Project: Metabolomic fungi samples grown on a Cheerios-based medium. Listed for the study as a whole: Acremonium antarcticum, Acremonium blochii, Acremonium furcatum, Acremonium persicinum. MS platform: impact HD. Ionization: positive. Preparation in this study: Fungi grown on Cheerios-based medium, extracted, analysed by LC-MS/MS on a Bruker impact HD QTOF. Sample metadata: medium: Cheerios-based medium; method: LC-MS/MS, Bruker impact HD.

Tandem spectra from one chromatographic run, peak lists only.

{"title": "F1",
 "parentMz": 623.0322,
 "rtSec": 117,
 "data": {"289.9404": 6, "331.9544": 12, "351.9583": 8, "393.9730": 19, "413.9774": 12, "415.9713": 13, "455.9923": 7, "475.9941": 28, "477.9884": 33, "540.0068": 87, "541.0151": 10, "558.0172": 36, "559.0223": 7, "623.0307": 100}}

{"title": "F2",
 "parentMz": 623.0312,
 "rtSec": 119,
 "data": {"331.9529": 4, "349.9657": 7, "353.9495": 4, "393.9705": 15, "413.9782": 13, "415.9753": 11, "416.9746": 4, "455.9846": 14, "475.9942": 14, "477.9911": 27, "540.0053": 68, "541.0073": 13, "558.0149": 25, "623.0311": 100}}

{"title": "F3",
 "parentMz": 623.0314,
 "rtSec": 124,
 "data": {"331.9490": 7, "351.9566": 12, "391.9697": 8, "393.9692": 17, "413.9697": 10, "415.9726": 8, "455.9836": 12, "457.9814": 6, "475.9928": 23, "477.9878": 28, "540.0036": 89, "541.0140": 14, "558.0162": 25, "623.0327": 100}}

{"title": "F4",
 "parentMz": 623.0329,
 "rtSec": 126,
 "data": {"269.9370": 9, "351.9536": 9, "391.9741": 7, "393.9686": 23, "413.9800": 8, "415.9757": 12, "455.9905": 13, "475.9929": 18, "477.9877": 34, "478.9851": 8, "540.0058": 80, "541.0026": 12, "558.0187": 21, "623.0319": 100}}

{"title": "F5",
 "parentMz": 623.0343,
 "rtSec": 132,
 "data": {"254.9237": 6, "329.9614": 6, "331.9579": 10, "349.9575": 5, "393.9688": 15, "395.9675": 5, "415.9715": 12, "455.9891": 11, "475.9932": 18, "477.9909": 26, "540.0074": 81, "541.0121": 16, "558.0161": 24, "623.0327": 100}}

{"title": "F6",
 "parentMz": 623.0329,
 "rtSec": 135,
 "data": {"329.9551": 5, "331.9498": 7, "351.9629": 12, "353.1091": 6, "393.9690": 16, "413.9784": 12, "415.9684": 11, "455.9879": 12, "475.9899": 13, "477.9906": 32, "540.0084": 83, "541.0069": 12, "558.0159": 36, "623.0308": 100}}

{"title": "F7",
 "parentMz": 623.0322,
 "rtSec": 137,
 "data": {"331.9513": 13, "393.9711": 17, "395.9703": 6, "411.9780": 6, "413.9718": 17, "415.9708": 13, "455.9838": 12, "475.9896": 20, "477.9881": 40, "540.0059": 78, "541.0107": 14, "558.0156": 25, "558.9978": 6, "623.0324": 100}}

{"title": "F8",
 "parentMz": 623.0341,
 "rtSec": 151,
 "data": {"311.9489": 6, "331.9533": 13, "344.1020": 5, "393.9694": 20, "413.9746": 14, "415.9716": 11, "455.9848": 17, "475.9879": 21, "477.9863": 53, "478.9833": 7, "540.0076": 79, "541.0094": 11, "558.0140": 23, "623.0301": 100}}

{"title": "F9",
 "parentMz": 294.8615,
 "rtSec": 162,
 "data": {"81.0691": 23, "84.0821": 14, "102.0889": 48, "123.1148": 41, "143.0924": 43, "145.0490": 49, "159.0641": 27, "193.1387": 13, "202.1067": 100, "216.1210": 25, "227.1365": 12, "237.1080": 38, "245.1480": 15, "293.1721": 17}}

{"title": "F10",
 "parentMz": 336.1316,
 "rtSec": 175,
 "data": {"109.0614": 7, "115.0756": 7, "121.0622": 7, "136.0597": 6, "145.0502": 7, "181.0647": 17, "213.0916": 14, "215.0490": 9, "239.0646": 6, "241.0842": 9, "243.0633": 6, "299.0906": 11, "333.0946": 8, "336.1319": 100}}

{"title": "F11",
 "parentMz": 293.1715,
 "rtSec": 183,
 "data": {"123.0782": 1, "123.1161": 1, "131.0846": 1, "144.0842": 1, "145.0513": 1, "149.0955": 1, "154.0830": 1, "159.1169": 1, "179.0668": 1, "195.0915": 1, "202.1073": 1, "237.1062": 1, "291.1550": 17, "293.1715": 100}}

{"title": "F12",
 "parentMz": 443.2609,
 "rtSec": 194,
 "data": {"97.0626": 8, "107.0790": 8, "112.9908": 10, "123.0406": 24, "139.0783": 7, "153.0519": 7, "166.0894": 8, "167.0655": 8, "181.0820": 8, "237.1142": 8, "327.1203": 10, "440.2344": 43, "441.2417": 57, "443.2617": 100}}
